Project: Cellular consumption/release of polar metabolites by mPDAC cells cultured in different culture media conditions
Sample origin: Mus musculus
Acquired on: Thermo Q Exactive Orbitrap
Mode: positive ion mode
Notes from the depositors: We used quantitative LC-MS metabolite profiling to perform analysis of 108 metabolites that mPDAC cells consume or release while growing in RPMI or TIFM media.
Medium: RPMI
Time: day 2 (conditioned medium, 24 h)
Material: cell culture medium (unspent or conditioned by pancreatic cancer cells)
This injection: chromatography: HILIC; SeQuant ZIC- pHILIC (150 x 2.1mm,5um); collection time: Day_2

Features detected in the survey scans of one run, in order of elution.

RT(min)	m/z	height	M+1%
7.21	467.385	5.5e4	-
7.21	182.118	4.8e4	-
7.23	244.119	4.8e5	-
7.23	302.122	2.6e5	-
7.23	234.134	1.6e5	-
7.23	302.148	9.5e4	-
7.23	174.097	9.1e4	-
7.23	130.045	8.9e4	-
7.23	158.082	8.8e4	-
7.23	264.160	7.8e4	-
7.23	253.124	7.1e4	-
7.23	523.466	6.2e4	-
7.23	212.113	6.0e4	-
7.23	668.663	5.4e4	-
7.23	82.048	5.4e4	-
7.23	491.228	4.7e4	-
7.23	154.087	4.4e4	-
7.25	216.124	3.8e5	-
7.25	264.167	1.4e5	-
7.25	349.140	1.4e5	-
7.25	267.110	9.2e4	-
7.25	373.976	8.5e4	-
7.25	230.125	7.2e4	-
7.25	152.094	7.1e4	-
7.25	188.092	6.8e4	-
7.25	350.143	6.1e4	-
7.25	380.338	5.1e4	-
7.27	229.123	2.5e5	-
7.27	161.066	1.1e5	-
7.27	334.191	6.3e4	-
7.27	145.986	6.0e4	-
7.27	245.097	5.6e4	-
7.27	227.139	5.5e4	-
7.27	616.177	5.5e4	-
7.27	208.064	5.1e4	-
7.29	116.072	1.9e5	-
7.29	195.996	1.0e5	-
7.29	115.123	7.1e4	-
7.31	164.094	4.2e5	-
7.31	167.101	9.8e4	-
7.31	123.056	7.5e4	-
7.31	117.066	6.6e4	-
7.31	256.176	5.4e4	-
7.31	171.105	5.3e4	-
7.31	151.087	4.5e4	-
7.31	213.143	4.5e4	-
7.31	212.165	4.4e4	-
7.31	105.068	4.4e4	-
7.33	296.157	4.1e5	-
7.33	129.076	3.8e5	-
7.33	242.114	1.7e5	-
7.33	229.155	1.7e5	-
7.33	253.130	1.3e5	-
7.33	267.167	9.1e4	-
7.33	191.093	8.5e4	-
7.33	200.103	8.2e4	-
7.33	317.208	7.9e4	-
7.33	289.161	7.0e4	-
7.33	166.094	6.5e4	-
7.33	161.093	5.8e4	-
7.33	181.015	4.6e4	-
7.33	144.102	4.4e4	-
7.33	79.990	4.3e4	-
7.35	196.111	6.8e5	-
7.35	146.083	1.2e5	-
7.35	269.071	1.1e5	-
7.35	175.108	7.7e4	-
7.35	179.126	6.9e4	-
7.35	108.068	5.5e4	-
7.35	277.096	4.7e4	-
7.37	211.069	4.3e5	-
7.37	218.093	3.3e5	-
7.37	86.060	3.1e5	-
7.37	226.083	6.6e4	-
7.37	167.013	5.7e4	-
7.37	212.150	5.2e4	-
7.37	237.088	5.1e4	-
7.37	246.171	4.7e4	-
7.37	225.099	4.6e4	-
7.39	167.112	9.7e4	-
7.39	268.151	9.5e4	-
7.39	236.150	7.2e4	-
7.39	172.061	6.9e4	-
7.39	144.066	6.4e4	-
7.41	161.074	2.1e5	-
7.41	138.095	1.8e5	-
7.41	400.888	1.6e5	-
7.41	209.114	1.5e5	-
7.41	326.124	1.1e5	-
7.41	139.045	9.7e4	-
7.41	132.066	8.6e4	-
7.41	205.119	8.5e4	-
7.41	134.091	6.9e4	-
7.41	180.087	5.0e4	-
7.43	152.102	2.4e5	-
7.43	179.056	1.2e5	-
7.43	322.911	9.4e4	-
7.43	121.040	8.6e4	-
7.43	202.108	6.0e4	-
7.45	128.954	3.7e5	-
7.45	301.172	1.1e5	-
7.45	140.048	1.0e5	-
7.45	223.149	9.7e4	-
7.45	318.301	4.7e4	-
7.47	205.105	5.1e5	-
7.47	156.077	3.4e5	-
7.47	230.114	1.5e5	-
7.47	180.077	1.0e5	-
7.47	180.045	7.4e4	-
7.47	258.109	7.1e4	-
7.47	183.113	6.7e4	-
7.47	300.202	5.6e4	-
7.47	144.928	5.5e4	-
7.49	184.072	5.1e5	-
7.49	316.191	8.2e4	-
7.49	228.098	7.8e4	-
7.49	98.072	5.5e4	-
7.49	276.158	4.4e4	-
7.51	175.119	2.9e5	-
7.51	155.093	1.2e5	-
7.51	136.097	8.9e4	-
7.51	106.075	5.1e4	-
7.51	209.154	4.3e4	-
7.53	148.097	3.4e5	-
7.53	162.097	1.0e5	-
7.55	243.080	2.7e5	-
7.55	201.088	1.4e5	-
7.55	129.103	1.3e5	-
7.57	264.156	5.1e5	-
7.57	378.170	4.5e5	-
7.57	638.125	2.8e5	-
7.57	187.108	1.2e5	-
7.57	199.144	1.1e5	-
7.59	341.174	3.7e5	-
7.59	196.064	2.0e5	-
7.61	131.084	5.5e5	-
7.63	523.467	3.4e5	-
7.63	72.079	3.0e5	-
7.63	79.115	1.8e5	-
7.65	170.093	5.7e5	-
7.65	865.299	3.7e5	-
7.65	159.593	3.4e5	-
7.65	340.998	2.9e5	-
7.65	668.146	2.7e5	-
7.65	168.776	2.7e5	-
7.65	368.218	2.5e5	-
7.65	437.023	2.4e5	-
7.65	162.562	2.4e5	-
7.65	165.625	2.4e5	-
7.65	541.364	2.3e5	-
7.65	103.912	2.0e5	-
7.65	173.117	1.9e5	-
7.65	74.216	1.9e5	-
7.65	74.539	1.6e5	-
7.67	162.051	6.3e5	-
7.67	235.166	5.1e5	-
7.67	130.095	4.1e5	-
7.67	424.003	4.0e5	-
7.67	662.515	3.7e5	-
7.67	294.445	3.3e5	-
7.67	109.809	3.2e5	-
7.67	638.339	2.8e5	-
7.67	197.556	2.7e5	-
7.67	184.731	2.7e5	-
7.67	213.094	2.5e5	-
7.67	107.608	2.3e5	-
7.67	201.665	2.3e5	-
7.67	158.610	2.2e5	-
7.67	152.945	2.2e5	-
7.67	108.151	2.1e5	-
7.67	237.908	2.0e5	-
7.67	97.533	2.0e5	-
7.67	98.002	1.9e5	-
7.67	71.804	1.7e5	-
7.67	77.766	1.6e5	-
7.69	96.081	5.8e5	-
7.69	159.473	3.4e5	-
7.69	350.421	2.9e5	-
7.69	256.782	2.8e5	-
7.69	384.585	2.8e5	-
7.69	360.174	2.6e5	-
7.69	211.764	2.6e5	-
7.69	149.337	2.6e5	-
7.69	250.888	2.5e5	-
7.69	133.073	2.5e5	-
7.69	294.449	2.5e5	-
7.69	586.852	2.3e5	-
7.69	81.562	2.2e5	-
7.69	188.444	2.2e5	-
7.69	176.484	2.2e5	-
7.69	119.963	2.1e5	-
7.69	76.094	2.1e5	-
7.69	74.220	1.9e5	-
7.69	85.261	1.9e5	-
7.69	88.793	1.9e5	-
7.69	99.431	1.8e5	-
7.69	80.151	1.7e5	-
7.69	96.145	1.7e5	-
7.69	94.340	1.5e5	-
7.71	638.122	6.4e5	-
7.71	185.093	3.1e5	-
7.71	92.482	3.1e5	-
7.71	128.709	3.0e5	-
7.71	216.326	2.7e5	-
7.71	192.273	2.6e5	-
7.71	86.420	2.6e5	-
7.71	119.328	2.6e5	-
7.71	411.559	2.5e5	-
7.71	245.196	2.4e5	-
7.71	301.950	2.4e5	-
7.71	287.219	2.3e5	-
7.71	456.425	2.1e5	-
7.71	89.217	2.0e5	-
7.71	74.213	2.0e5	-
7.71	90.458	2.0e5	-
7.71	94.785	2.0e5	-
7.71	320.606	1.9e5	-
7.71	173.115	1.8e5	-
7.71	74.852	1.8e5	-
7.73	336.177	5.8e5	-
7.73	523.458	4.0e5	-
7.73	159.590	3.7e5	-
7.73	301.111	3.6e5	-
7.73	469.810	3.1e5	-
7.73	341.050	3.0e5	-
7.73	193.134	3.0e5	-
7.73	115.618	2.9e5	-
7.73	350.413	2.8e5	-
7.73	188.446	2.5e5	-
7.73	271.383	2.3e5	-
7.73	312.405	2.2e5	-
7.73	271.362	2.0e5	-
7.73	733.255	1.9e5	-
7.73	277.996	1.8e5	-
7.73	78.099	1.7e5	-
7.73	73.610	1.6e5	-
7.73	70.065	1.5e5	-
7.75	159.531	5.6e5	-
7.75	335.037	4.0e5	-
7.75	753.786	3.6e5	-
7.75	104.427	2.8e5	-
7.75	232.648	2.6e5	-
7.75	98.952	2.1e5	-
7.77	73.078	3.2e5	-
7.77	72.085	2.3e5	-
7.77	72.699	1.7e5	-
7.79	158.154	5.2e5	-
7.79	455.422	4.5e5	-
7.79	304.121	2.4e5	-
7.79	202.043	1.5e5	-
7.81	242.103	5.6e5	-
7.81	212.106	2.8e5	-
7.81	214.108	2.7e5	-
7.81	195.088	1.3e5	-
7.83	232.119	4.4e5	-
7.83	152.102	3.0e5	-
7.83	132.067	2.4e5	-
7.83	216.124	2.0e5	-
7.83	313.177	1.7e5	-
7.85	127.051	3.9e5	-
7.85	175.072	2.8e5	-
7.85	400.888	2.0e5	-
7.85	257.125	1.5e5	-
7.87	201.087	1.8e5	-
7.87	130.050	1.6e5	-
7.89	125.071	3.7e5	-
7.89	136.106	2.4e5	-
7.89	400.245	2.4e5	-
7.89	195.122	1.3e5	-
7.91	128.954	3.5e5	-
7.91	245.125	2.8e5	-
7.91	226.149	2.5e5	-
7.91	221.093	1.9e5	-
7.91	419.284	1.7e5	-
7.93	169.134	2.7e5	-
7.93	194.103	2.5e5	-
7.93	267.159	1.6e5	-
7.95	432.239	4.9e5	-
7.95	182.112	3.9e5	-
7.95	142.134	3.1e5	-
7.95	199.181	2.2e5	-
7.95	167.038	1.9e5	-
7.97	212.140	5.0e5	-
7.97	194.048	3.0e5	-
7.97	121.071	2.9e5	-
7.97	159.472	2.7e5	-
7.97	469.811	2.2e5	-
7.97	463.945	1.8e5	-
7.97	85.205	1.7e5	-
7.97	86.032	1.2e5	-
7.97	75.805	1.0e5	-
7.99	335.070	3.0e5	-
7.99	453.406	3.0e5	-
7.99	160.035	3.0e5	-
7.99	159.474	2.6e5	-
7.99	668.158	2.2e5	-
7.99	586.856	2.2e5	-
7.99	185.129	2.0e5	-
7.99	384.583	1.8e5	-
7.99	139.018	1.8e5	-
7.99	464.228	1.8e5	-
7.99	309.148	1.7e5	-
7.99	160.097	1.7e5	-
7.99	411.561	1.7e5	-
7.99	98.822	1.7e5	-
7.99	102.889	1.5e5	-
7.99	85.200	1.4e5	-
7.99	440.385	1.4e5	-
8.01	122.085	6.7e5	-
8.01	354.203	4.9e5	-
8.01	113.071	4.7e5	-
8.01	638.145	3.8e5	-
8.01	159.590	3.2e5	-
8.01	165.114	3.0e5	-
8.01	277.200	2.7e5	-
8.01	350.419	2.6e5	-
8.01	129.066	2.3e5	-
8.01	274.275	2.0e5	-
8.01	71.073	1.8e5	-
8.01	437.022	1.6e5	-
8.01	668.723	1.6e5	-
8.01	98.953	1.5e5	-
8.01	85.261	1.4e5	-
8.01	74.539	1.1e5	-
8.03	74.097	6.6e5	-
8.03	668.187	3.1e5	-
8.03	523.468	2.7e5	-
8.03	333.170	2.5e5	-
8.03	350.413	2.3e5	-
8.03	138.044	2.0e5	-
8.03	290.270	2.0e5	-
8.03	264.962	1.7e5	-
8.03	98.002	1.6e5	-
8.03	150.113	1.6e5	-
8.03	99.431	1.6e5	-
8.03	88.796	1.4e5	-
8.03	360.175	1.4e5	-
8.03	201.665	1.4e5	-
8.05	121.076	4.8e5	-
8.05	335.042	3.5e5	-
8.05	306.031	3.1e5	-
8.05	121.104	2.9e5	-
8.05	523.455	2.8e5	-
8.05	143.082	2.6e5	-
8.05	865.302	2.5e5	-
8.05	88.810	1.4e5	-
8.05	312.401	1.4e5	-
8.07	159.531	5.1e5	-
8.07	332.176	5.1e5	-
8.07	121.106	3.2e5	-
8.07	320.608	1.8e5	-
8.07	384.008	1.5e5	-
8.07	256.784	1.5e5	-
8.07	71.804	1.3e5	-
8.07	205.906	1.2e5	-
8.09	116.104	4.7e5	-
8.09	85.212	1.3e5	-
8.11	437.232	4.2e5	-
8.11	180.160	2.6e5	-
8.11	230.140	1.4e5	-
8.13	440.244	4.5e5	-
8.13	556.234	4.2e5	-
8.13	443.245	4.2e5	-
8.13	111.360	1.7e5	-
8.13	186.096	1.6e5	-
8.13	206.258	1.4e5	-
8.15	367.129	6.6e5	-
8.15	189.124	4.3e5	-
8.15	250.052	3.4e5	-
8.15	343.147	2.7e5	-
8.15	122.094	2.4e5	-
8.15	366.187	2.3e5	-
8.15	163.098	2.0e5	-
8.15	400.245	2.0e5	-
8.15	508.224	1.8e5	-
8.15	464.254	1.7e5	-
8.15	603.162	1.6e5	-
8.15	662.497	1.3e5	-
8.15	329.141	9.0e4	-
8.16	322.169	5.6e5	-
8.16	278.097	4.5e5	-
8.16	118.082	3.2e5	-
8.16	667.303	2.9e5	-
8.16	360.124	2.5e5	-
8.16	666.305	2.5e5	-
8.16	505.263	2.4e5	-
8.16	692.167	1.8e5	-
8.16	674.291	1.6e5	-
8.16	338.191	1.6e5	-
8.16	613.194	1.5e5	-
8.16	159.593	1.2e5	-
8.16	433.243	1.2e5	-
8.16	167.121	9.4e4	-
8.16	521.119	9.1e4	-
8.18	444.165	6.9e5	-
8.18	140.082	3.6e5	-
8.18	235.081	3.3e5	-
8.18	675.288	2.7e5	-
8.18	423.124	2.7e5	-
8.18	638.131	2.4e5	-
